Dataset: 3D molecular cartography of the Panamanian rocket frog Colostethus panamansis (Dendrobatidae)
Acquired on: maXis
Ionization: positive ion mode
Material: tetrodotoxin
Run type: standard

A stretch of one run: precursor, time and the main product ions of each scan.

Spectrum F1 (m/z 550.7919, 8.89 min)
155.0797 / 140; 229.1552 / 138; 230.1139 / 999; 231.1091 / 137; 235.1437 / 273; 236.1525 / 86; 245.1277 / 103; 263.0253 / 73; 263.1395 / 85; 337.2241 / 410; 338.0273 / 73; 338.2229 / 84; 360.9985 / 94; 365.2177 / 174

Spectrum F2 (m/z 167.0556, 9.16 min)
116.0008 / 175; 121.0745 / 198; 133.0160 / 849; 134.0161 / 329; 136.1011 / 263; 140.1079 / 250; 149.0454 / 497; 151.0281 / 999; 151.0581 / 182; 152.0385 / 182; 167.0553 / 497

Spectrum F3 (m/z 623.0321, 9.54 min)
289.9445 / 77; 331.9538 / 132; 351.9608 / 81; 393.9707 / 176; 413.9779 / 164; 415.9721 / 120; 455.9850 / 208; 457.9827 / 70; 475.9932 / 212; 477.9889 / 327; 540.0059 / 940; 541.0100 / 122; 558.0164 / 307; 623.0328 / 999

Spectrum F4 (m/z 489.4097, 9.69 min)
111.0798 / 54; 121.0686 / 47; 140.0676 / 53; 154.9417 / 41; 184.9810 / 41; 239.1256 / 50; 342.1187 / 47; 345.1244 / 48; 373.1878 / 43; 426.3601 / 104; 444.3501 / 999; 445.3563 / 308; 447.3821 / 45; 489.4076 / 206

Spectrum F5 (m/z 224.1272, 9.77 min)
128.0696 / 343; 162.0693 / 459; 165.0386 / 479; 181.0584 / 353; 190.0977 / 626; 191.0024 / 666; 210.0157 / 999

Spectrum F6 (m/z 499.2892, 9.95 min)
117.0912 / 54; 169.0896 / 33; 183.1050 / 33; 207.1280 / 49; 229.0438 / 34; 234.1108 / 43; 239.1392 / 41; 269.1274 / 36; 293.2226 / 36; 342.1261 / 40; 369.0131 / 35; 385.0211 / 34; 400.1022 / 39; 499.2869 / 999

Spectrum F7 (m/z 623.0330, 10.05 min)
289.9434 / 66; 331.9524 / 131; 351.9602 / 69; 393.9702 / 265; 413.9783 / 164; 415.9730 / 122; 455.9893 / 176; 457.9856 / 56; 475.9933 / 218; 477.9886 / 345; 540.0061 / 862; 541.0080 / 119; 558.0167 / 321; 623.0323 / 999

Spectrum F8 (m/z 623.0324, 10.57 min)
289.9449 / 88; 331.9550 / 100; 351.9603 / 70; 393.9709 / 197; 413.9725 / 115; 415.9728 / 134; 455.9885 / 171; 475.9913 / 218; 477.9907 / 332; 540.0060 / 929; 541.0121 / 100; 558.0176 / 298; 621.4248 / 60; 623.0321 / 999

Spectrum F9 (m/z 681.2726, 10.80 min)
173.0786 / 95; 305.1781 / 57; 335.2177 / 71; 356.1494 / 56; 369.2327 / 85; 545.2655 / 122; 589.2676 / 55; 591.2755 / 219; 592.2689 / 70; 592.3017 / 59; 635.2773 / 101; 678.4429 / 65; 679.4570 / 197; 681.2717 / 999

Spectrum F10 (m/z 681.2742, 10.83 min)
165.0499 / 60; 201.1234 / 61; 209.1176 / 116; 289.1503 / 75; 319.2338 / 66; 337.1764 / 78; 337.2363 / 60; 351.2079 / 75; 365.1834 / 68; 591.2751 / 135; 635.2788 / 81; 678.4573 / 66; 679.4532 / 132; 681.2727 / 999

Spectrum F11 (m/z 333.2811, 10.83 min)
125.0954 / 67; 134.0726 / 63; 147.1251 / 71; 168.0809 / 63; 207.0376 / 90; 223.0636 / 466; 225.0459 / 999; 226.0480 / 279; 227.0231 / 143; 244.0694 / 72; 282.0539 / 77; 299.0654 / 259; 300.0656 / 90; 331.2305 / 59

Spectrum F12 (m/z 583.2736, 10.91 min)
158.9648 / 41; 175.0334 / 46; 209.0812 / 73; 241.9551 / 50; 267.1451 / 50; 279.1253 / 43; 282.2878 / 49; 302.0001 / 44; 318.2139 / 59; 355.1382 / 54; 484.1277 / 52; 558.0193 / 108; 580.2729 / 58; 583.2733 / 999

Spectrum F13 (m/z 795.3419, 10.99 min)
115.0700 / 50; 181.0836 / 37; 189.0162 / 45; 280.0121 / 46; 337.2294 / 69; 464.2176 / 42; 481.0116 / 43; 481.2197 / 56; 609.4886 / 42; 749.3348 / 47; 750.3463 / 67; 788.5762 / 51; 793.2655 / 58; 795.3380 / 999

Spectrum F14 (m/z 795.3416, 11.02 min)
159.0037 / 69; 185.0804 / 94; 271.0148 / 71; 341.1504 / 90; 357.1884 / 150; 359.2162 / 68; 377.2710 / 67; 513.2555 / 102; 659.3527 / 76; 703.3237 / 81; 704.3223 / 71; 705.3483 / 70; 749.3174 / 76; 795.3404 / 999

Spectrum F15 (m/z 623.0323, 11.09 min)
289.9447 / 68; 331.9533 / 119; 351.9619 / 64; 353.9588 / 55; 393.9716 / 215; 413.9772 / 160; 415.9740 / 143; 455.9867 / 188; 475.9938 / 228; 477.9901 / 339; 540.0051 / 999; 541.0072 / 126; 558.0179 / 340; 623.0319 / 962

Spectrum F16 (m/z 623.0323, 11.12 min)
269.9353 / 83; 290.9282 / 86; 331.9547 / 75; 351.9582 / 102; 393.9699 / 232; 413.9777 / 172; 415.9698 / 145; 455.9866 / 177; 475.9937 / 230; 477.9893 / 323; 540.0056 / 999; 541.0082 / 143; 558.0169 / 323; 623.0341 / 958

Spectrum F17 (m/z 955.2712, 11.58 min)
103.0775 / 89; 147.1033 / 184; 265.1031 / 45; 355.2572 / 49; 554.0065 / 999; 555.0188 / 182; 621.2926 / 46; 642.0541 / 65; 686.0726 / 61; 936.4803 / 46; 938.2372 / 51; 952.2775 / 46; 953.3456 / 66; 955.2654 / 239

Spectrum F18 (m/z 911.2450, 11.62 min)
103.0735 / 64; 132.0666 / 77; 147.1030 / 78; 323.2277 / 41; 355.0771 / 40; 493.6796 / 35; 554.0063 / 999; 555.0153 / 151; 556.0068 / 41; 642.0657 / 59; 686.0859 / 41; 895.2228 / 34; 909.4224 / 53; 911.2540 / 181

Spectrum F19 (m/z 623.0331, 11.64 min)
289.9425 / 76; 331.9532 / 101; 351.9585 / 96; 393.9705 / 262; 413.9776 / 118; 415.9717 / 126; 455.9903 / 171; 457.9852 / 78; 475.9926 / 184; 477.9886 / 361; 540.0053 / 910; 541.0081 / 124; 558.0172 / 309; 623.0314 / 999

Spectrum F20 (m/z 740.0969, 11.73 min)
111.0435 / 52; 138.0903 / 49; 141.0493 / 59; 157.1225 / 51; 164.0094 / 50; 170.0931 / 72; 185.0788 / 66; 202.0891 / 45; 209.0843 / 49; 239.1219 / 55; 242.1313 / 123; 436.2807 / 43; 555.0135 / 79; 740.0960 / 999

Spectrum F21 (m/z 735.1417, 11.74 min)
120.9631 / 84; 137.1350 / 80; 209.0807 / 65; 239.2435 / 92; 267.0219 / 64; 377.1961 / 78; 397.1974 / 64; 419.3660 / 70; 525.9794 / 71; 554.0074 / 999; 555.0114 / 81; 591.5356 / 482; 592.5353 / 315; 673.4873 / 65

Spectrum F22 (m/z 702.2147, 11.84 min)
223.0642 / 585; 225.0622 / 174; 266.9978 / 184; 285.0116 / 668; 299.0602 / 495; 300.0587 / 311; 355.0696 / 999; 356.0700 / 407; 357.0651 / 382; 359.0283 / 609; 360.0297 / 297; 371.1019 / 345; 429.0927 / 479; 430.0884 / 225

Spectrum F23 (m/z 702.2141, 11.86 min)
223.0648 / 557; 225.0424 / 238; 285.0098 / 379; 297.0812 / 173; 299.0620 / 782; 300.0634 / 184; 301.0578 / 193; 341.0163 / 178; 355.0697 / 999; 356.0695 / 497; 357.0667 / 274; 359.0289 / 562; 360.0255 / 225; 429.0876 / 271

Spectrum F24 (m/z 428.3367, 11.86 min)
97.1022 / 792; 105.0672 / 495; 119.0853 / 661; 121.0589 / 518; 134.1008 / 513; 141.0951 / 504; 147.1172 / 675; 149.1281 / 490; 152.1072 / 792; 301.2820 / 999; 319.3034 / 878; 336.3293 / 594; 364.1524 / 724; 426.3728 / 536

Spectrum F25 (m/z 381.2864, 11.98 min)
112.0744 / 151; 126.0906 / 91; 140.0704 / 104; 210.1115 / 83; 220.1017 / 91; 234.1117 / 200; 235.1439 / 100; 263.1234 / 88; 263.1748 / 168; 291.1729 / 448; 336.2351 / 317; 337.2416 / 222; 362.2466 / 77; 381.2829 / 999

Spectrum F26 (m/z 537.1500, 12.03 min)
167.0541 / 87; 223.0659 / 308; 225.0428 / 234; 282.2808 / 999; 283.0307 / 132; 283.2840 / 151; 285.0080 / 572; 299.0619 / 494; 300.0609 / 113; 355.0710 / 537; 356.0709 / 192; 371.0939 / 124; 373.0823 / 115; 461.2745 / 150

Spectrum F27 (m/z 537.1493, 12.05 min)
223.0601 / 56; 225.0413 / 93; 281.3015 / 153; 282.2786 / 999; 283.2803 / 148; 285.0071 / 159; 286.0459 / 68; 299.0659 / 241; 299.3039 / 263; 300.0696 / 69; 355.0720 / 176; 461.2734 / 131; 463.2741 / 65; 485.3175 / 64

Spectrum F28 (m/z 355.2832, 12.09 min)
103.0760 / 70; 109.1023 / 74; 128.0673 / 68; 183.1012 / 89; 195.0825 / 128; 206.1837 / 66; 207.0810 / 73; 235.1254 / 71; 292.2039 / 95; 293.1846 / 96; 311.1993 / 102; 328.1973 / 72; 353.2444 / 69; 355.2824 / 999

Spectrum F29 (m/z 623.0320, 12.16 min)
289.9442 / 71; 331.9568 / 104; 393.9716 / 206; 395.9686 / 59; 413.9781 / 122; 415.9729 / 117; 455.9874 / 173; 475.9942 / 209; 477.9879 / 354; 478.9828 / 68; 540.0043 / 916; 541.0120 / 110; 558.0159 / 379; 623.0329 / 999

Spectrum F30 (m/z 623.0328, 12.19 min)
289.9458 / 60; 331.9540 / 129; 351.9578 / 78; 393.9710 / 232; 413.9771 / 141; 415.9719 / 133; 455.9882 / 219; 457.9836 / 65; 475.9966 / 183; 477.9887 / 329; 540.0058 / 911; 541.0106 / 95; 558.0155 / 311; 623.0321 / 999

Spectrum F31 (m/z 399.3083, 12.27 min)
97.0676 / 61; 109.1001 / 108; 110.1046 / 61; 111.0812 / 63; 121.0989 / 82; 182.1623 / 58; 239.1516 / 61; 266.1293 / 56; 291.1712 / 95; 324.0693 / 56; 336.2347 / 118; 337.2256 / 80; 397.2882 / 64; 399.3069 / 999

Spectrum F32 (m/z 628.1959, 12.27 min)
167.0532 / 183; 223.0654 / 364; 224.0553 / 164; 225.0425 / 346; 281.0496 / 165; 285.0113 / 521; 286.0143 / 160; 299.0614 / 301; 300.0672 / 210; 355.0685 / 999; 356.0756 / 220; 357.0634 / 145; 359.0294 / 190; 371.1002 / 176

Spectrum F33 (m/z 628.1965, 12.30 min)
207.0335 / 95; 223.0644 / 517; 225.0409 / 271; 281.0483 / 131; 285.0130 / 275; 286.0111 / 152; 299.0625 / 437; 300.0602 / 159; 303.0195 / 98; 355.0684 / 999; 356.0746 / 234; 357.0693 / 169; 359.0251 / 282; 373.0718 / 97

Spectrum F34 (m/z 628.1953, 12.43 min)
167.0550 / 131; 223.0642 / 554; 225.0435 / 395; 281.0509 / 127; 285.0091 / 462; 299.0611 / 640; 300.0623 / 193; 303.0199 / 131; 355.0702 / 999; 356.0697 / 310; 357.0681 / 185; 359.0283 / 332; 360.0304 / 135; 371.1025 / 187

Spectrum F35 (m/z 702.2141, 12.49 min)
167.0589 / 124; 223.0666 / 292; 224.0704 / 135; 225.0368 / 233; 281.0550 / 150; 286.0063 / 110; 299.0606 / 375; 300.0642 / 178; 355.0689 / 999; 356.0648 / 135; 359.0303 / 510; 360.0282 / 241; 371.1081 / 143; 429.0944 / 248

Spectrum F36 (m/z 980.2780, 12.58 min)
167.0547 / 215; 225.0440 / 384; 239.0954 / 768; 299.0624 / 959; 300.0656 / 272; 301.0584 / 293; 355.0716 / 999; 356.0688 / 318; 359.0306 / 534; 360.0323 / 185; 415.0381 / 407; 429.0880 / 739; 430.0913 / 254; 503.1084 / 370

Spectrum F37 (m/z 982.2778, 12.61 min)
167.0532 / 381; 225.0434 / 459; 239.0953 / 681; 299.0603 / 746; 300.0662 / 559; 301.0556 / 286; 355.0686 / 999; 356.0683 / 279; 359.0294 / 403; 415.0352 / 357; 429.0916 / 668; 430.0924 / 245; 431.0862 / 280; 503.1079 / 314

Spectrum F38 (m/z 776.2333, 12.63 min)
167.0569 / 131; 223.0606 / 356; 224.0603 / 118; 285.0130 / 184; 299.0605 / 477; 301.0660 / 115; 355.0691 / 999; 356.0698 / 329; 357.0698 / 240; 359.0286 / 527; 361.0313 / 132; 371.1026 / 301; 373.0808 / 150; 429.0903 / 254

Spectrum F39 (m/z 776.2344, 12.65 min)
167.0552 / 125; 223.0645 / 326; 225.0458 / 114; 285.0128 / 320; 299.0614 / 481; 300.0641 / 138; 355.0687 / 999; 356.0686 / 273; 357.0689 / 201; 359.0282 / 541; 360.0247 / 120; 371.1047 / 310; 372.1127 / 118; 429.0916 / 245

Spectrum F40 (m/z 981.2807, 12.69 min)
167.0552 / 400; 225.0426 / 224; 239.0961 / 810; 299.0603 / 929; 300.0648 / 276; 355.0696 / 999; 356.0659 / 194; 357.0733 / 225; 359.0301 / 580; 360.0334 / 194; 415.0361 / 203; 429.0897 / 597; 431.0876 / 212; 503.1062 / 461

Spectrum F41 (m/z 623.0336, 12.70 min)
289.9441 / 77; 331.9576 / 70; 351.9601 / 81; 393.9706 / 277; 413.9758 / 109; 415.9735 / 187; 455.9866 / 240; 475.9919 / 225; 477.9892 / 374; 478.9896 / 99; 540.0054 / 937; 541.0074 / 124; 558.0173 / 195; 623.0328 / 999

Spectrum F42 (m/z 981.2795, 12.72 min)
167.0567 / 428; 221.0848 / 246; 225.0412 / 355; 239.0954 / 893; 240.0998 / 235; 281.0526 / 238; 299.0619 / 999; 355.0687 / 835; 356.0729 / 302; 357.0662 / 250; 359.0285 / 635; 415.0384 / 266; 429.0890 / 631; 503.1066 / 249

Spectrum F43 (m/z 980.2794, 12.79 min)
167.0565 / 324; 225.0436 / 383; 239.0947 / 687; 281.0485 / 226; 299.0617 / 999; 300.0606 / 181; 355.0722 / 618; 356.0724 / 199; 359.0296 / 503; 415.0312 / 312; 429.0879 / 537; 430.0854 / 287; 503.1073 / 292; 504.1028 / 183

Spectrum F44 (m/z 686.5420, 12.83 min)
110.0701 / 406; 133.0824 / 434; 149.0928 / 394; 153.0922 / 414; 221.1396 / 740; 225.0449 / 382; 253.1003 / 414; 259.1336 / 422; 347.3418 / 366; 359.0270 / 613; 459.2785 / 498; 498.2680 / 438; 505.8712 / 370; 686.5474 / 999

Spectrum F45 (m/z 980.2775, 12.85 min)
167.0556 / 366; 225.0411 / 379; 239.0965 / 999; 281.0508 / 266; 299.0613 / 894; 300.0659 / 337; 301.0585 / 207; 355.0685 / 614; 356.0688 / 326; 359.0280 / 533; 415.0326 / 285; 429.0902 / 457; 430.0917 / 241; 503.1086 / 403

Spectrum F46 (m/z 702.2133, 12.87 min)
167.0546 / 181; 223.0638 / 484; 225.0428 / 269; 281.0504 / 128; 285.0107 / 338; 299.0619 / 585; 300.0639 / 155; 355.0709 / 999; 356.0708 / 329; 357.0667 / 217; 359.0289 / 601; 360.0293 / 155; 371.1011 / 237; 429.0889 / 250

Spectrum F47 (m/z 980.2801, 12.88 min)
167.0548 / 318; 221.0866 / 177; 225.0433 / 381; 239.0934 / 732; 240.0968 / 155; 299.0629 / 999; 300.0627 / 179; 355.0687 / 895; 356.0718 / 193; 359.0276 / 557; 415.0394 / 249; 429.0874 / 568; 430.0873 / 299; 503.1075 / 237

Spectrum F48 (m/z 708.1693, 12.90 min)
223.0634 / 449; 225.0583 / 360; 287.0053 / 344; 299.0623 / 538; 300.0623 / 453; 301.0598 / 666; 355.0693 / 527; 356.0692 / 556; 357.0685 / 999; 358.0710 / 438; 359.0328 / 389; 360.0267 / 362; 361.0244 / 420; 708.1667 / 775

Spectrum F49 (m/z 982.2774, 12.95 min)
167.0548 / 418; 225.0414 / 215; 239.0935 / 724; 240.0953 / 260; 281.0518 / 209; 299.0616 / 999; 300.0630 / 205; 355.0690 / 804; 356.0733 / 243; 359.0278 / 384; 415.0345 / 341; 429.0898 / 707; 430.0910 / 262; 503.1137 / 320

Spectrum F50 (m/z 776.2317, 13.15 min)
167.0550 / 177; 223.0624 / 309; 225.0418 / 196; 299.0634 / 358; 300.0692 / 150; 355.0710 / 999; 356.0703 / 432; 357.0608 / 152; 359.0315 / 215; 360.0273 / 302; 371.1000 / 293; 373.0992 / 135; 429.0855 / 223; 445.1231 / 153

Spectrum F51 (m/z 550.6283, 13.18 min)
95.0509 / 98; 118.9697 / 51; 299.0520 / 64; 303.0113 / 121; 317.1339 / 62; 346.1994 / 78; 355.0719 / 78; 358.3089 / 71; 379.1795 / 62; 423.1187 / 50; 430.1818 / 57; 430.2677 / 53; 507.3428 / 51; 550.6272 / 999

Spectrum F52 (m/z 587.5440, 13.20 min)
99.0853 / 76; 136.1195 / 80; 163.0755 / 60; 191.1858 / 68; 221.1182 / 72; 226.2307 / 78; 248.0515 / 77; 258.2558 / 67; 287.1387 / 72; 297.2806 / 60; 419.2179 / 145; 558.0116 / 70; 585.2870 / 71; 587.5488 / 999

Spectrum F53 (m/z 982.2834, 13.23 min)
167.0533 / 251; 225.0399 / 209; 239.0962 / 609; 281.0488 / 220; 299.0601 / 999; 355.0688 / 764; 356.0713 / 306; 357.0717 / 168; 359.0310 / 459; 415.0387 / 282; 429.0896 / 695; 430.0844 / 277; 503.1064 / 341; 504.1077 / 195

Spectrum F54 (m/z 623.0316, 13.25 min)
287.9483 / 61; 289.9419 / 75; 351.9622 / 95; 371.9548 / 61; 373.9663 / 124; 393.9701 / 161; 413.9790 / 96; 415.9747 / 93; 455.9809 / 100; 475.9890 / 171; 477.9878 / 241; 540.0055 / 681; 558.0161 / 278; 623.0295 / 999

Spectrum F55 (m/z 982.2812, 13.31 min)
167.0569 / 313; 221.0813 / 274; 225.0435 / 382; 239.0944 / 946; 240.0963 / 208; 299.0613 / 999; 355.0701 / 839; 356.0667 / 274; 357.0691 / 220; 359.0286 / 705; 415.0389 / 255; 429.0870 / 785; 430.0869 / 262; 503.1102 / 350

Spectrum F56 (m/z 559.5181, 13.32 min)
115.0389 / 56; 150.1112 / 62; 161.1288 / 62; 255.1274 / 56; 257.2373 / 62; 267.2061 / 57; 283.1150 / 61; 295.1852 / 63; 347.1670 / 60; 517.2798 / 60; 518.2710 / 55; 557.4293 / 58; 557.4706 / 70; 559.5190 / 999

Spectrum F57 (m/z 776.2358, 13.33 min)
167.0529 / 223; 223.0640 / 343; 225.0462 / 129; 281.0512 / 167; 285.0124 / 183; 299.0625 / 516; 300.0631 / 173; 341.0117 / 131; 355.0702 / 999; 356.0667 / 249; 359.0298 / 439; 371.1005 / 280; 373.0854 / 145; 429.0933 / 195

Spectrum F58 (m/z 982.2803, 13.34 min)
167.0545 / 372; 225.0422 / 420; 239.0949 / 815; 299.0622 / 999; 300.0609 / 205; 301.0607 / 218; 355.0683 / 640; 356.0727 / 218; 359.0296 / 559; 360.0298 / 277; 415.0377 / 300; 429.0880 / 568; 430.0916 / 331; 503.1062 / 265

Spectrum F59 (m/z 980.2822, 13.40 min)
167.0550 / 241; 225.0434 / 275; 239.0956 / 681; 281.0479 / 232; 299.0630 / 999; 300.0618 / 349; 355.0695 / 609; 356.0695 / 280; 359.0340 / 301; 415.0326 / 199; 416.0312 / 193; 429.0863 / 738; 430.0893 / 195; 503.1109 / 290

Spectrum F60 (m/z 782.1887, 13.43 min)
223.0623 / 275; 225.0465 / 311; 285.0140 / 263; 299.0624 / 572; 300.0663 / 276; 301.0662 / 458; 355.0699 / 849; 356.0698 / 587; 357.0669 / 999; 358.0724 / 564; 359.0633 / 317; 361.0310 / 270; 375.0896 / 329; 782.1841 / 619
